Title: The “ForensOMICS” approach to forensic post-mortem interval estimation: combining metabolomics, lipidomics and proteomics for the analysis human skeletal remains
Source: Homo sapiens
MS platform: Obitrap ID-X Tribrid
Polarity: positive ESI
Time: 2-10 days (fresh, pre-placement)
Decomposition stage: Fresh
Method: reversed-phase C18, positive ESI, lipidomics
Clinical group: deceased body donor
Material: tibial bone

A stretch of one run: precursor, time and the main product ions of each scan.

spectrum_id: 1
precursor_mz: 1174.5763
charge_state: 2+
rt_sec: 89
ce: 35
#m/z | rel_int
171.0763 | 9
173.4574 | 100
173.4669 | 34
226.1179 | 7
759.8689 | 7
924.3152 | 7
947.4510 | 7
1165.7961 | 9
1169.8369 | 10
1174.5908 | 57
//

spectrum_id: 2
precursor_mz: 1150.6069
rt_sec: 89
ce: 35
#m/z | rel_int
127.0864 | 30
143.0812 | 24
155.0815 | 24
171.0769 | 49
299.2092 | 23
361.1894 | 22
493.2469 | 22
986.2674 | 22
1102.0890 | 32
1150.5923 | 100
//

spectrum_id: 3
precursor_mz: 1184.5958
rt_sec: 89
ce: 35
#m/z | rel_int
127.0863 | 29
133.0856 | 25
155.0812 | 25
171.0763 | 34
574.2786 | 20
575.6019 | 18
647.5681 | 19
829.0403 | 18
1174.9751 | 20
1184.5994 | 100
//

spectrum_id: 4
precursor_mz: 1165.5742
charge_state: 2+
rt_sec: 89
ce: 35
#m/z | rel_int
171.0761 | 14
173.4543 | 31
173.4642 | 100
212.1399 | 9
226.1171 | 9
410.5488 | 8
834.4443 | 8
1159.5750 | 8
1165.5912 | 81
1406.7698 | 8
//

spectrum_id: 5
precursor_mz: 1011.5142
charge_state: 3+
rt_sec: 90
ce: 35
#m/z | rel_int
164.0734 | 9
171.0765 | 18
173.4556 | 70
173.4650 | 100
285.1571 | 11
871.4254 | 9
942.7998 | 9
1006.2631 | 15
1011.5123 | 86
1266.6790 | 10
//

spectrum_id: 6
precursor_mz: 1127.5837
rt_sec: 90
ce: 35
#m/z | rel_int
127.0865 | 19
129.1022 | 19
143.0814 | 23
155.0809 | 21
171.0762 | 26
268.1281 | 18
434.6990 | 15
723.8013 | 16
953.7040 | 16
1127.5776 | 100
//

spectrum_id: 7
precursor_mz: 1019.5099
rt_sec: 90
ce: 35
#m/z | rel_int
171.0762 | 38
238.2533 | 17
254.1138 | 19
268.1290 | 18
595.3217 | 19
610.6501 | 17
638.5966 | 18
881.1249 | 21
1013.5093 | 18
1019.5153 | 100
//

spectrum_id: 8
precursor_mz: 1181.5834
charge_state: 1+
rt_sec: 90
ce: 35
#m/z | rel_int
127.0863 | 15
171.0764 | 29
226.1180 | 20
268.1290 | 17
468.8936 | 14
507.4623 | 13
626.7665 | 14
922.1154 | 13
1093.5356 | 14
1181.5963 | 100
//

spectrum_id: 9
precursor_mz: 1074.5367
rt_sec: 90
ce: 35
#m/z | rel_int
127.0863 | 27
155.0813 | 27
171.0762 | 36
268.1291 | 26
388.1718 | 21
391.0616 | 20
476.6601 | 19
523.7403 | 20
805.8970 | 21
1074.5333 | 100
//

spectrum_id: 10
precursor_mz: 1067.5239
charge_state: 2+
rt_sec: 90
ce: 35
#m/z | rel_int
171.0762 | 15
173.4540 | 22
173.4635 | 100
396.2249 | 7
494.8033 | 7
839.4392 | 7
1035.5016 | 8
1058.5211 | 8
1067.5338 | 92
1157.5634 | 7
//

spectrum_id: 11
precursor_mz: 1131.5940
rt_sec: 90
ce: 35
#m/z | rel_int
155.0818 | 50
171.0763 | 100
208.1111 | 33
458.1530 | 32
626.1337 | 32
782.5773 | 35
949.3398 | 39
955.8953 | 36
1087.3774 | 34
1100.0226 | 43
//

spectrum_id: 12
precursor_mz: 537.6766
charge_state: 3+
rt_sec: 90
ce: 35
#m/z | rel_int
173.4564 | 48
173.4660 | 34
177.1119 | 100
199.1252 | 29
199.6272 | 15
221.1381 | 85
243.1513 | 20
265.1643 | 20
327.2008 | 17
353.2177 | 15
//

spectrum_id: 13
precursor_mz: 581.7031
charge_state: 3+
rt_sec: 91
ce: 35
#m/z | rel_int
173.4619 | 100
175.0963 | 14
177.1119 | 76
199.1250 | 26
221.1381 | 49
239.1486 | 14
243.1517 | 19
283.1752 | 19
309.1909 | 14
397.2437 | 19
//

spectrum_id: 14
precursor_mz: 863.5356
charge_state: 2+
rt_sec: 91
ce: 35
#m/z | rel_int
155.0811 | 15
171.0763 | 20
173.4540 | 27
173.4636 | 100
177.1119 | 51
353.2184 | 21
891.7287 | 13
1312.0930 | 12
1392.1726 | 12
1650.4987 | 14
//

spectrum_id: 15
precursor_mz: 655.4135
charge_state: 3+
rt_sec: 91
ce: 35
#m/z | rel_int
173.4631 | 100
177.1119 | 21
199.1245 | 11
221.1384 | 11
366.8567 | 6
414.8769 | 6
856.8298 | 7
1467.5269 | 6
1475.3041 | 7
1919.2738 | 10
//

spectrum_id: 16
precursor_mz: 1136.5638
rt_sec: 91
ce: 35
#m/z | rel_int
127.0865 | 12
143.0816 | 13
155.0817 | 12
171.0762 | 26
242.1502 | 11
270.1436 | 11
801.9085 | 11
902.4393 | 12
1102.9194 | 11
1136.5781 | 100
//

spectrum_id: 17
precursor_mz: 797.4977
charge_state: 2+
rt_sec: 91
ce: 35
#m/z | rel_int
133.0856 | 100
173.4545 | 24
173.4635 | 95
175.0963 | 13
177.1119 | 53
199.1249 | 13
221.1380 | 15
221.6397 | 11
1248.7980 | 10
1269.7787 | 12
//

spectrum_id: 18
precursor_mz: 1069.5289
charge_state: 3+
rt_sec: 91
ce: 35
#m/z | rel_int
171.0759 | 9
173.4613 | 41
1038.0020 | 4
1045.9689 | 4
1061.0435 | 5
1064.7878 | 5
1069.5370 | 100
1576.2858 | 4
1919.2308 | 6
1970.9774 | 5
//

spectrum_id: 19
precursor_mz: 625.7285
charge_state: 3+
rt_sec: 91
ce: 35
#m/z | rel_int
173.4555 | 70
173.4651 | 100
177.1118 | 43
199.1247 | 27
210.5197 | 11
221.1383 | 38
353.2180 | 11
1226.2433 | 13
1467.2845 | 11
1551.5502 | 12
//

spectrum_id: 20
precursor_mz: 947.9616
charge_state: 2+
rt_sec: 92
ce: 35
#m/z | rel_int
173.4621 | 100
244.6700 | 5
458.0010 | 6
663.3483 | 6
897.2834 | 6
913.9316 | 7
915.9579 | 5
925.1401 | 6
1320.5258 | 5
1698.0670 | 6
//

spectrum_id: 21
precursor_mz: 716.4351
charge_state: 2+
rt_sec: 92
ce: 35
#m/z | rel_int
127.0863 | 13
129.1019 | 17
133.0856 | 45
173.4623 | 100
177.1117 | 13
241.2159 | 20
242.1494 | 13
503.3075 | 20
699.4829 | 15
1034.5780 | 13
//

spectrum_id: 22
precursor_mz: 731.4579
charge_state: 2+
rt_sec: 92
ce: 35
#m/z | rel_int
131.0696 | 11
133.0856 | 100
155.0812 | 9
173.4580 | 48
173.4673 | 13
177.1119 | 40
199.1248 | 17
221.1382 | 26
309.1911 | 9
547.3320 | 15
//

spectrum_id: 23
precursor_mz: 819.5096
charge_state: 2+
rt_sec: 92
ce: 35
#m/z | rel_int
155.0812 | 13
171.0759 | 10
173.4606 | 100
177.1119 | 30
199.1255 | 14
226.1182 | 11
268.1280 | 15
810.3995 | 11
1268.7715 | 10
1312.8109 | 10
//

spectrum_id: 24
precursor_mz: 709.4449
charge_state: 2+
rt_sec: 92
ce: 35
#m/z | rel_int
133.0856 | 100
173.4605 | 90
177.1118 | 55
199.1248 | 22
221.1378 | 23
309.1912 | 12
396.1880 | 10
397.2447 | 12
692.4628 | 12
701.4338 | 12
//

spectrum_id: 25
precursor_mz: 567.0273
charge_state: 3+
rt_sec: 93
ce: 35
#m/z | rel_int
147.3508 | 16
147.3610 | 28
173.4627 | 62
177.1119 | 100
199.1249 | 31
199.6267 | 16
221.1380 | 69
243.1510 | 24
283.1753 | 22
784.4890 | 15
//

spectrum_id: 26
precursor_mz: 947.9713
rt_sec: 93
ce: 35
#m/z | rel_int
127.0863 | 17
129.1021 | 13
143.0812 | 14
155.0813 | 18
171.0762 | 17
226.1183 | 18
238.1181 | 11
244.1287 | 10
938.4840 | 15
947.9800 | 100
//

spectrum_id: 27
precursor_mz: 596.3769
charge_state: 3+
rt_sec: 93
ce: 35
#m/z | rel_int
173.4589 | 100
173.4675 | 26
177.1120 | 39
221.1381 | 39
239.1482 | 9
243.1503 | 8
309.1906 | 11
688.4075 | 9
1261.9427 | 8
1477.9321 | 8
//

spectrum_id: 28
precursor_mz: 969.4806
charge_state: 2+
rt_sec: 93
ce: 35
#m/z | rel_int
155.0815 | 9
169.1329 | 8
171.0763 | 17
173.4538 | 13
173.4630 | 100
226.1183 | 12
242.1496 | 9
268.1290 | 9
378.2922 | 8
961.0019 | 9
//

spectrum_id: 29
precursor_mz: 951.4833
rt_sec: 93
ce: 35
#m/z | rel_int
171.0765 | 26
226.1181 | 14
236.1413 | 11
256.8363 | 11
257.2959 | 11
468.9545 | 13
497.9792 | 11
801.9027 | 17
932.2267 | 11
951.4933 | 100
//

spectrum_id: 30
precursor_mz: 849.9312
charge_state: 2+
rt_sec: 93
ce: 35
#m/z | rel_int
147.3481 | 22
147.3580 | 43
147.3684 | 19
147.3777 | 14
155.0813 | 29
169.1336 | 19
171.0758 | 17
173.4616 | 100
232.5703 | 15
832.4189 | 19
//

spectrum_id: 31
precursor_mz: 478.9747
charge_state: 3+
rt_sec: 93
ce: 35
#m/z | rel_int
124.0803 | 17
133.0855 | 100
155.0986 | 20
173.4625 | 78
177.1118 | 63
199.1249 | 15
221.1378 | 29
309.1916 | 11
505.4012 | 11
556.6860 | 10
//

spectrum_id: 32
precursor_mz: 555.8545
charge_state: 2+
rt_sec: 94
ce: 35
#m/z | rel_int
133.0856 | 61
173.4624 | 100
177.1119 | 33
221.1382 | 11
242.1498 | 6
353.2175 | 7
371.2277 | 39
539.4153 | 21
565.5069 | 7
979.1101 | 7
//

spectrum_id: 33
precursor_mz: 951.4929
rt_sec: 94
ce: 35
#m/z | rel_int
95.9706 | 8
126.8599 | 13
127.0861 | 11
129.9446 | 12
153.9177 | 10
158.8150 | 12
179.0637 | 13
199.1919 | 13
409.9253 | 16
951.5013 | 100
//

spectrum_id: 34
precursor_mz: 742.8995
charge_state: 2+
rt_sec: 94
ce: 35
#m/z | rel_int
129.1020 | 9
147.3516 | 10
147.3616 | 20
155.0812 | 17
173.4577 | 34
173.4668 | 12
226.1184 | 19
658.8536 | 12
742.8984 | 100
1034.5637 | 12
//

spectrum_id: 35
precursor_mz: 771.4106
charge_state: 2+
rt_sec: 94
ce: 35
#m/z | rel_int
155.0813 | 10
169.1330 | 9
171.0763 | 9
173.4617 | 83
197.1282 | 7
226.1188 | 12
254.1502 | 10
268.1276 | 8
762.4127 | 9
771.4103 | 100
//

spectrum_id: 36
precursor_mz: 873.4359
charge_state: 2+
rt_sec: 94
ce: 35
#m/z | rel_int
171.0764 | 15
173.4543 | 19
173.4636 | 100
242.1490 | 11
309.1550 | 9
407.1968 | 9
667.8636 | 9
693.7812 | 9
856.5193 | 13
1264.5938 | 10
//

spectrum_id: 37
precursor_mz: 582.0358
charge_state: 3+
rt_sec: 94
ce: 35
#m/z | rel_int
147.3586 | 51
155.0812 | 33
169.1331 | 41
173.4592 | 100
177.1120 | 78
199.1252 | 25
221.1379 | 62
283.1393 | 23
781.4312 | 43
838.4502 | 41
//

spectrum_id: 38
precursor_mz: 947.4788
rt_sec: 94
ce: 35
#m/z | rel_int
127.0863 | 15
143.0812 | 20
155.0813 | 27
171.0760 | 31
217.0183 | 14
226.1187 | 18
268.1290 | 14
592.3528 | 18
649.3220 | 16
947.4863 | 100
//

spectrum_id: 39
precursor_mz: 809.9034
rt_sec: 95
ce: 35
#m/z | rel_int
127.0864 | 90
129.1020 | 62
155.0814 | 66
171.0761 | 100
226.1184 | 60
268.1274 | 68
297.1579 | 58
339.2048 | 65
644.7967 | 61
792.3989 | 59
//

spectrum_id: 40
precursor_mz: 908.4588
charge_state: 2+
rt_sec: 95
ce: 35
#m/z | rel_int
147.3570 | 95
147.3676 | 53
155.0813 | 64
169.1334 | 40
171.0763 | 82
173.4563 | 87
173.4656 | 100
226.1186 | 50
353.1819 | 37
898.9669 | 43
//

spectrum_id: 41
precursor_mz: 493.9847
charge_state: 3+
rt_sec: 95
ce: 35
#m/z | rel_int
133.0856 | 100
171.0760 | 12
173.4580 | 93
173.4668 | 42
177.1118 | 62
199.1252 | 19
221.1382 | 28
372.4031 | 11
434.7542 | 12
698.9373 | 12
//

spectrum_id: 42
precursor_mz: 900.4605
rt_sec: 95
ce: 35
#m/z | rel_int
127.0863 | 24
129.1021 | 12
155.0812 | 17
171.0762 | 29
299.1345 | 15
313.7174 | 11
369.0507 | 12
829.1306 | 15
835.4128 | 15
900.4597 | 100
//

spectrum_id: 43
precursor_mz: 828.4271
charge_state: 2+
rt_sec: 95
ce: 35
#m/z | rel_int
155.0810 | 18
171.0762 | 22
173.4552 | 38
173.4646 | 92
177.1120 | 31
242.1493 | 15
268.1289 | 23
811.4870 | 100
819.3898 | 14
828.4318 | 93
//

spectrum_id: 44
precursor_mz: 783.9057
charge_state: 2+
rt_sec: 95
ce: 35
#m/z | rel_int
133.0856 | 9
155.0812 | 9
171.0768 | 12
173.4610 | 100
188.1020 | 8
226.1185 | 8
551.3735 | 8
774.8868 | 8
783.9102 | 32
1531.2356 | 8
//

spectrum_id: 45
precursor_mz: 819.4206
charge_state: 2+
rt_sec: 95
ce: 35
#m/z | rel_int
147.3454 | 6
147.3556 | 13
147.3655 | 9
147.3755 | 6
155.0816 | 9
169.1332 | 8
171.0763 | 8
173.4624 | 30
268.1288 | 7
819.4326 | 100
//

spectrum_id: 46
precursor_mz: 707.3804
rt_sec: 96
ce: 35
#m/z | rel_int
86.0603 | 28
127.0873 | 53
129.1029 | 32
155.0825 | 52
169.1342 | 23
171.0774 | 31
226.1196 | 31
296.1261 | 25
637.3265 | 17
707.3897 | 100
//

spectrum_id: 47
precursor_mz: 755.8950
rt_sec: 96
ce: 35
#m/z | rel_int
89.0596 | 100
127.0861 | 50
133.0858 | 97
141.9443 | 57
155.0810 | 94
171.0764 | 86
172.0397 | 57
173.0139 | 58
191.9775 | 63
211.0698 | 67
//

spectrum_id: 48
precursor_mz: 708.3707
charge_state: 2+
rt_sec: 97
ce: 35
#m/z | rel_int
127.0864 | 15
155.0813 | 11
169.1335 | 7
171.0759 | 10
173.4608 | 55
226.1187 | 14
296.1235 | 9
339.2036 | 11
690.3610 | 11
708.3774 | 100
//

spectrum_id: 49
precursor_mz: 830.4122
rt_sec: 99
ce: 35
#m/z | rel_int
171.0764 | 10
370.9949 | 6
391.3987 | 6
403.9381 | 6
538.6445 | 7
668.5347 | 6
733.8730 | 6
791.8229 | 6
812.4128 | 8
830.4079 | 100
//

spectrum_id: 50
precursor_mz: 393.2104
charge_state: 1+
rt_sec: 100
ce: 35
#m/z | rel_int
70.0650 | 1
173.4617 | 1
257.1363 | 1
393.2109 | 100
//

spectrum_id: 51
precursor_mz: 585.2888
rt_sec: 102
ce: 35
#m/z | rel_int
86.0598 | 68
86.0960 | 100
115.0860 | 45
128.0702 | 49
129.1019 | 63
133.0857 | 45
160.1078 | 84
171.0762 | 59
226.1188 | 44
517.2747 | 47
//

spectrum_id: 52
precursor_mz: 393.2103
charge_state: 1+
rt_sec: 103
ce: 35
#m/z | rel_int
70.0651 | 5
143.8305 | 2
254.7301 | 3
393.2117 | 100
//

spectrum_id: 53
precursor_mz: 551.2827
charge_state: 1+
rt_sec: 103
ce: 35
#m/z | rel_int
86.0963 | 5
100.0867 | 8
103.9619 | 3
112.0867 | 4
129.1023 | 9
169.1337 | 3
226.1554 | 4
324.1573 | 4
532.0959 | 3
551.2844 | 100
//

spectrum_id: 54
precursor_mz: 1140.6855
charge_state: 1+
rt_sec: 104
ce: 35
#m/z | rel_int
121.0645 | 75
133.0857 | 100
153.9457 | 52
177.1120 | 81
241.0572 | 71
446.3915 | 69
505.8886 | 81
920.9335 | 73
921.4671 | 78
996.5197 | 93
//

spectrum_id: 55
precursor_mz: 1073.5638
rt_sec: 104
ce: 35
#m/z | rel_int
157.1694 | 3
254.7695 | 4
400.8778 | 5
404.9035 | 4
518.2831 | 4
779.7290 | 4
834.7108 | 5
882.5524 | 4
1035.5198 | 5
1073.5647 | 100
//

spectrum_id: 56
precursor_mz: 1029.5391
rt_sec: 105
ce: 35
#m/z | rel_int
116.8523 | 2
152.0152 | 3
155.8134 | 2
200.2543 | 3
353.2606 | 3
448.2297 | 3
455.7729 | 3
568.0707 | 4
797.6790 | 3
1029.5397 | 100
//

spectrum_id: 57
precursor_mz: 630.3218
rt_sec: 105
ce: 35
#m/z | rel_int
86.0962 | 8
89.0596 | 8
128.0701 | 8
129.1022 | 10
160.1077 | 5
227.1023 | 10
284.1236 | 15
361.1856 | 6
474.2314 | 7
630.3186 | 100
//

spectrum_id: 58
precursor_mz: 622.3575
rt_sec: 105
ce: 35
#m/z | rel_int
86.0964 | 48
87.0439 | 45
89.0595 | 89
128.0703 | 100
129.1022 | 89
133.0858 | 57
242.1498 | 40
253.1172 | 56
310.1394 | 80
622.3513 | 44
//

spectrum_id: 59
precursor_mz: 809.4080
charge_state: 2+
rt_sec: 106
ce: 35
#m/z | rel_int
155.0813 | 2
171.0764 | 1
173.4583 | 9
173.4674 | 2
499.3447 | 1
719.3333 | 1
745.3716 | 2
809.4042 | 100
1333.3679 | 1
1406.9781 | 2
//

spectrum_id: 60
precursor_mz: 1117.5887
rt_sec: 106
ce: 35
#m/z | rel_int
113.9290 | 4
570.1264 | 6
734.9460 | 7
765.5598 | 6
935.2773 | 9
1114.3546 | 8
1117.6005 | 100
//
